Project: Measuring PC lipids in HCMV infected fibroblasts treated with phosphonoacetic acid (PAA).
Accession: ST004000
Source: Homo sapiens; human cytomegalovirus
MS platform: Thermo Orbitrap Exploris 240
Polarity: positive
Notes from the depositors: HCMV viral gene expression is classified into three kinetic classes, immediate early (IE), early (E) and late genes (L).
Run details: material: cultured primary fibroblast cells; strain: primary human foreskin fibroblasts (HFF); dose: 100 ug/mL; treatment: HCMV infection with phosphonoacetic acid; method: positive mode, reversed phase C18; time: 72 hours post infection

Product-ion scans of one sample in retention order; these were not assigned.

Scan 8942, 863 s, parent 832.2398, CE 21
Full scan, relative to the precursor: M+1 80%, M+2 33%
strong (>30%): 832.2383 355.0702
medium (5-30%): 299.0622 281.0508 221.0844 359.0281 429.0866 239.0948 458.9987 149.0448 771.2415
weak (<5%): 88.0701 550.2894

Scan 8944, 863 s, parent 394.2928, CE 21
strong (>30%): 150.0262 209.1169 151.0286 312.0292

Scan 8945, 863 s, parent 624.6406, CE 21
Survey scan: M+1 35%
strong (>30%): 88.1120 513.2560 569.3172
medium (5-30%): 80.9478 158.9642 244.1762 442.4469 460.7706 160.0224 457.1903 566.5711 605.5428 442.4867 538.5453 327.9697 284.1602

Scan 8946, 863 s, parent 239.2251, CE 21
strong (>30%): 102.1276
medium (5-30%): 133.0858 89.0598 129.9077

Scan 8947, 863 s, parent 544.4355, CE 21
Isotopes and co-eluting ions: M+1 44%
strong (>30%): 61.8926 130.1401 142.1735 279.1489 88.1122 117.1471

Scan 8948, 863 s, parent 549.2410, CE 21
strong (>30%): 85.4830 131.5660 484.0645 144.6432 153.7189 200.5349 78.5418 137.6913 86.7172 87.9923 68.8158

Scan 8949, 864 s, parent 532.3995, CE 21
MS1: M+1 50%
strong (>30%): 142.1227 60.8884 210.9281
medium (5-30%): 168.9553 57.0746 217.2443

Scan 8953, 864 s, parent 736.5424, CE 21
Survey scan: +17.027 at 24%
strong (>30%): 736.5419
medium (5-30%): 607.3918 663.4520 551.3270 202.0899 495.2650
weak (<5%): 608.3914 189.9959 450.3598 99.0242 252.0088 245.8944 120.8937 124.9211

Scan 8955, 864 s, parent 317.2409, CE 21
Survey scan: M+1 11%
strong (>30%): 102.1277
medium (5-30%): 311.9912 275.0446 113.1053 180.8951 92.0027 80.0484 237.2547

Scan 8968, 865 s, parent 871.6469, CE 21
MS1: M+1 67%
strong (>30%): 209.2010
medium (5-30%): 390.6653 526.3172 93.8662 96.8775

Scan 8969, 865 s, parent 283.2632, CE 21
strong (>30%): 283.2632
medium (5-30%): 89.0597 67.9469 88.0983 237.0174 83.9756 100.0523 94.9162

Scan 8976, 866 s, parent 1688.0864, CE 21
strong (>30%): 187.1432 493.9446 352.6267 703.7448 249.9584
